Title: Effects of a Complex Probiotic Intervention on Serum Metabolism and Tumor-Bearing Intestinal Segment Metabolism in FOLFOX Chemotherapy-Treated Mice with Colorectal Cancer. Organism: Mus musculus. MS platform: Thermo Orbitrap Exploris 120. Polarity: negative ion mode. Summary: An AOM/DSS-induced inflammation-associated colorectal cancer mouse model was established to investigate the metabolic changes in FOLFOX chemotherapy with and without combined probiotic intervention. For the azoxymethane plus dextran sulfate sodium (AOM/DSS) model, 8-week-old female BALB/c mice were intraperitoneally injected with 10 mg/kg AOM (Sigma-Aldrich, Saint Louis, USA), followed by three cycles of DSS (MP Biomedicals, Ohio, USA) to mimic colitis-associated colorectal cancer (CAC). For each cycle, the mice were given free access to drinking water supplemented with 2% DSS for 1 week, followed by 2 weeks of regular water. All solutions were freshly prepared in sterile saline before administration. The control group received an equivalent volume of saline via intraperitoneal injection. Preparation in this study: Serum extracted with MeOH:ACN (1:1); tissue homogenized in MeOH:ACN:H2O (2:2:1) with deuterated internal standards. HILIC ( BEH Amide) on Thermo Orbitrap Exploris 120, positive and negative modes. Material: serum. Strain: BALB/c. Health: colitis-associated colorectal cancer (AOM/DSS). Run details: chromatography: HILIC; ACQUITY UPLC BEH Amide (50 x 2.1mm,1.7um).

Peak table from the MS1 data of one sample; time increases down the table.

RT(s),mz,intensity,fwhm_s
224,232.043,3.4e4,8
225,284.098,1.2e6,3
225,298.113,1.1e6,3
225,127.051,6.6e5,3
225,182.022,3.9e5,3
225,227.064,3.3e5,10
225,135.029,3.1e5,3
225,164.038,2.9e5,3
225,128.035,2.4e5,3
225,167.043,2.2e5,9
225,195.050,2.0e5,4
225,103.003,1.9e5,2
225,154.062,1.7e5,3
225,146.059,1.4e5,3
225,173.092,1.0e5,4
225,566.169,9.3e4,4
225,484.166,8.7e4,3
225,481.007,8.1e4,3
225,249.015,7.3e4,10
225,221.154,7.2e4,5
225,562.124,6.5e4,3
225,109.040,6.0e4,3
225,506.148,5.7e4,3
225,203.103,5.6e4,3
225,163.024,5.6e4,4
225,189.087,5.5e4,3
225,356.993,5.0e4,3
225,200.032,4.8e4,4
225,245.113,4.7e4,4
225,283.029,4.7e4,3
225,202.071,4.4e4,3
225,648.171,4.4e4,3
225,116.035,4.0e4,5
225,485.050,3.7e4,3
225,209.045,2.8e4,10
225,231.035,2.7e4,9
225,155.046,2.7e4,6
225,203.093,2.4e4,6
225,126.019,2.4e4,3
225,191.055,2.3e4,9
225,229.043,2.3e4,9
225,270.251,2.1e4,19
225,287.124,2.1e4,7
225,89.024,1.6e6,3
225,573.218,1.4e6,3
225,171.006,1.1e6,3
225,318.095,1.0e6,3
225,402.163,9.5e5,3
225,161.045,9.4e5,10
225,73.029,8.9e5,3
225,256.094,8.0e5,3
225,428.108,7.6e5,3
225,131.046,7.3e5,3
225,286.101,5.2e5,3
225,253.008,4.7e5,3
225,398.119,4.5e5,3
225,101.024,4.4e5,4
225,282.251,3.8e5,28
225,303.232,3.6e5,27
225,197.021,3.6e5,3
225,319.089,3.5e5,3
225,595.199,3.2e5,3
225,284.267,3.0e5,32
225,74.024,2.6e5,3
225,253.216,2.6e5,27
225,374.121,2.4e5,2
225,103.040,2.4e5,4
225,659.265,2.2e5,3
225,480.121,1.8e5,3
225,77.054,1.7e5,3
225,677.202,1.6e5,3
225,192.988,1.4e5,3
225,112.051,1.3e5,4
225,257.042,1.3e5,3
225,274.990,1.3e5,3
225,133.014,1.2e5,4
225,339.056,1.2e5,3
225,399.004,1.1e5,3
225,375.152,1.1e5,3
225,165.040,9.8e4,4
225,338.097,9.5e4,3
225,113.024,9.3e4,4
225,112.985,8.9e4,4
225,78.957,8.9e4,3
225,311.108,8.8e4,3
225,332.088,8.6e4,3
225,125.900,8.2e4,4
225,113.035,7.5e4,3
225,102.027,7.3e4,3
225,226.048,7.1e4,3
225,168.077,6.8e4,3
225,236.105,6.7e4,6
225,147.029,6.6e4,5
225,763.250,6.5e4,3
225,279.024,6.4e4,3
225,317.001,5.9e4,3
225,420.102,5.8e4,4
225,75.008,5.7e4,3
225,87.008,5.6e4,4
225,98.024,5.4e4,4
225,257.238,5.2e4,24
225,125.024,5.0e4,3
225,90.009,4.7e4,4
225,309.279,4.5e4,22
225,241.043,4.5e4,3
225,234.998,4.4e4,3
225,85.029,4.4e4,3
225,71.014,4.4e4,4
225,115.040,4.2e4,5
225,142.998,4.1e4,4
225,267.024,4.0e4,3
225,504.082,3.9e4,3
225,152.995,3.9e4,3
225,114.019,3.8e4,3
225,105.019,3.7e4,4
225,329.086,3.5e4,4
225,162.982,3.5e4,5
225,160.061,3.2e4,5
225,177.040,3.2e4,4
225,122.024,3.0e4,6
225,256.980,3.0e4,3
225,95.025,2.9e4,4
225,418.324,2.8e4,6
225,170.045,2.6e4,3
225,301.216,2.5e4,6
225,173.009,2.5e4,6
225,257.938,2.5e4,6
225,360.068,2.4e4,3
225,214.832,2.4e4,7
225,297.279,2.3e4,9
225,199.133,2.2e4,6
225,271.227,2.2e4,9
226,272.085,1.1e6,3
226,302.100,7.6e5,3
226,210.053,6.2e5,3
226,193.035,5.7e5,3
226,131.034,4.5e5,3
226,99.008,4.4e5,3
226,299.096,4.2e5,3
226,228.063,3.6e5,3
226,187.108,3.4e5,3
226,231.042,1.7e5,7
226,245.074,1.3e5,3
226,231.059,1.2e5,3
226,388.148,8.0e4,3
226,319.026,7.1e4,9
226,94.980,6.9e4,6
226,206.021,6.2e4,3
226,224.068,5.9e4,3
226,259.090,4.6e4,4
226,186.038,4.6e4,7
226,139.001,4.2e4,4
226,87.045,4.1e4,3
226,322.112,4.1e4,3
226,220.178,3.6e4,6
226,413.104,3.5e4,6
226,246.012,3.5e4,6
226,223.081,3.3e4,24
226,668.087,3.2e4,4
226,240.041,2.9e4,9
226,144.028,2.6e4,3
226,502.103,2.6e4,3
226,223.027,2.3e4,7
226,361.072,2.3e4,6
226,255.250,2.1e4,20
226,331.125,2.1e4,6
226,307.263,2.1e4,9
227,189.012,5.9e5,6
227,188.056,5.1e5,3
227,216.023,2.8e5,9
227,201.996,2.5e5,4
227,200.056,2.2e5,3
227,258.070,9.2e4,4
227,278.012,5.1e4,4
227,239.039,3.4e4,17
227,220.007,3.0e4,20
227,213.049,2.8e4,15
227,221.004,2.5e4,3
227,292.015,2.2e4,17
227,418.119,5.2e4,3
227,387.026,4.3e4,19
227,495.055,4.0e4,5
227,311.074,2.6e4,5
228,142.051,1.4e5,3
228,410.986,5.0e4,19
228,427.018,3.6e4,19
228,146.958,2.4e4,4
229,214.048,7.0e5,3
229,425.122,6.5e4,20
229,299.025,4.9e4,3
229,240.035,2.3e4,3
230,174.040,4.7e5,2
230,360.076,2.5e4,9
230,404.104,1.6e5,5
230,342.139,6.4e4,8
230,278.073,3.9e4,7
230,330.031,3.7e4,27
230,196.070,3.5e4,8
230,442.079,2.9e4,9
230,301.112,2.4e4,6
231,256.091,9.1e4,9
231,401.129,4.3e4,3
231,371.165,3.3e4,6
232,174.088,6.3e5,7
232,131.082,1.9e5,7
232,348.042,2.4e4,18
233,146.045,1.1e6,4
233,152.059,8.0e5,4
233,259.065,2.4e5,8
233,231.023,1.9e5,4
233,237.037,1.4e5,4
233,237.083,1.3e5,6
233,168.027,5.6e4,4
233,250.030,5.4e4,6
233,365.058,4.9e4,3
233,624.144,4.7e4,3
233,343.076,4.6e4,2
233,256.044,4.5e4,6
233,321.094,4.2e4,3
233,365.104,4.1e4,4
233,359.043,3.8e4,3
233,343.123,3.7e4,4
233,173.056,3.7e4,2
233,314.096,3.1e4,4
233,371.119,2.5e4,4
233,349.137,2.4e4,4
233,414.036,2.2e4,5
233,151.056,2.2e4,3
233,315.081,2.1e4,3
233,469.160,2.1e4,7
233,349.183,2.1e4,5
234,416.178,8.4e4,3
234,332.033,3.0e4,5
234,307.114,2.9e4,4
234,338.047,2.4e4,4
234,160.025,2.3e4,4
237,300.085,2.9e5,3
237,226.048,2.5e5,2
237,147.963,3.5e4,19
237,321.062,2.5e4,6
238,426.960,3.3e4,12
239,217.082,4.2e4,5
240,133.014,3.9e5,3
240,167.931,3.2e4,18
240,466.953,2.1e4,12
241,239.114,9.0e4,4
241,324.092,2.7e4,5
241,463.011,2.2e4,19
242,162.939,3.6e4,19
242,590.966,2.9e4,11
243,344.957,3.6e4,12
243,232.978,3.1e4,18
243,508.963,2.9e4,12
243,146.959,2.9e4,10
243,381.008,2.5e4,12
243,225.099,9.2e4,4
243,247.093,2.6e4,5
244,133.014,8.1e5,4
245,115.003,5.0e4,7
245,203.067,4.1e4,6
245,315.926,2.1e4,10
247,133.014,1.7e6,4
247,111.000,2.6e4,7
247,260.088,2.5e4,4
248,141.016,1.6e6,22
248,195.926,1.5e6,3
248,336.857,1.5e6,3
248,292.894,2.9e5,3
248,79.957,1.8e5,3
248,198.927,1.4e5,3
248,327.232,1.3e5,6
248,123.902,1.0e5,5
248,178.963,8.2e4,4
248,275.020,7.4e4,3
248,608.703,7.2e4,3
248,294.886,7.2e4,3
248,102.056,7.1e4,5
248,98.024,6.3e4,5
248,131.035,6.3e4,18
248,125.899,5.1e4,5
248,125.024,4.2e4,6
248,285.270,4.1e4,6
248,116.035,3.3e4,6
248,220.178,3.2e4,11
248,329.248,3.2e4,6
248,103.956,3.0e4,2
248,160.061,3.0e4,7
248,145.050,2.9e4,6
248,157.086,2.9e4,7
248,130.050,2.8e4,5
248,158.989,2.8e4,5
248,205.159,2.5e4,7
248,149.944,2.4e4,5
248,301.216,2.4e4,6
248,684.101,2.2e4,8
248,89.024,1.7e6,3
248,236.883,1.1e6,2
248,176.916,9.6e5,3
248,456.806,9.3e5,3
248,254.893,8.4e5,3
248,259.838,7.7e5,3
248,472.780,5.3e5,3
248,97.959,4.8e5,3
248,314.876,4.4e5,3
248,576.756,4.1e5,3
248,352.832,4.1e5,3
248,592.729,3.4e5,4
248,179.882,3.1e5,3
248,232.882,2.9e5,3
248,103.040,2.9e5,5
248,434.825,2.3e5,3
248,314.859,2.3e5,5
248,118.942,2.2e5,5
248,73.029,2.0e5,5
248,696.704,2.0e5,3
248,116.071,1.9e5,9
248,712.678,1.9e5,3
248,218.904,1.9e5,3
248,130.087,1.7e5,14
248,338.853,1.5e5,3
248,330.839,1.5e5,3
248,458.802,1.4e5,3
248,112.051,1.4e5,5
248,238.878,1.3e5,3
248,88.040,1.2e5,5
248,94.980,1.0e5,7
248,594.726,1.0e5,3
248,474.777,9.8e4,3
248,832.627,9.5e4,3
248,114.056,9.4e4,6
248,578.752,9.0e4,3
248,121.029,8.0e4,5
248,151.061,7.7e4,5
248,112.985,7.1e4,7
248,111.020,5.5e4,6
248,75.008,5.3e4,5
248,71.014,5.0e4,5
248,90.009,4.9e4,5
248,171.102,4.6e4,5
248,254.220,4.4e4,9
248,87.008,4.4e4,6
248,122.024,4.0e4,9
248,283.255,3.9e4,25
248,115.040,3.5e4,5
248,157.123,3.2e4,5
248,277.036,3.0e4,5
248,117.055,2.7e4,7
248,134.047,2.4e4,9
248,146.024,2.2e4,13
248,199.133,2.1e4,6
248,143.021,2.1e4,7
248,164.071,2.1e4,9
249,101.024,4.4e5,8
249,158.993,2.7e5,6
249,238.890,9.8e4,5
249,272.918,9.7e4,3
249,251.866,7.8e4,3
249,714.675,7.4e4,4
249,113.024,6.8e4,5
249,728.652,6.6e4,3
249,305.248,6.0e4,10
249,129.055,3.7e4,5
249,119.035,3.5e4,6
249,256.960,3.4e4,6
249,105.989,3.0e4,49
249,174.988,2.5e4,5
249,286.971,2.5e4,5
249,110.024,2.4e4,6
249,143.107,2.3e4,5
249,321.146,2.3e4,9
249,250.144,2.2e4,10
250,330.891,5.9e5,2
250,254.910,5.6e5,2
250,253.913,5.3e5,2
250,312.855,4.3e5,4
250,274.103,4.2e5,5
250,309.855,3.0e5,5
250,310.854,3.0e5,5
250,271.938,2.5e5,5
250,306.856,2.4e5,5
250,348.902,2.4e5,4
250,177.003,2.1e5,4
250,135.029,2.0e5,3
250,240.870,1.9e5,6
250,311.855,1.7e5,5
250,308.854,1.7e5,5
250,260.872,1.6e5,6
250,272.935,1.6e5,5
250,237.870,1.5e5,6
250,408.868,1.4e5,2
250,207.014,1.3e5,5
250,238.869,1.3e5,6
250,220.939,1.2e5,5
250,234.871,1.2e5,6
250,392.922,1.1e5,4
250,200.944,1.0e5,9
250,372.070,9.8e4,3
250,426.878,8.2e4,2
250,236.870,7.8e4,6
250,314.946,7.7e4,5
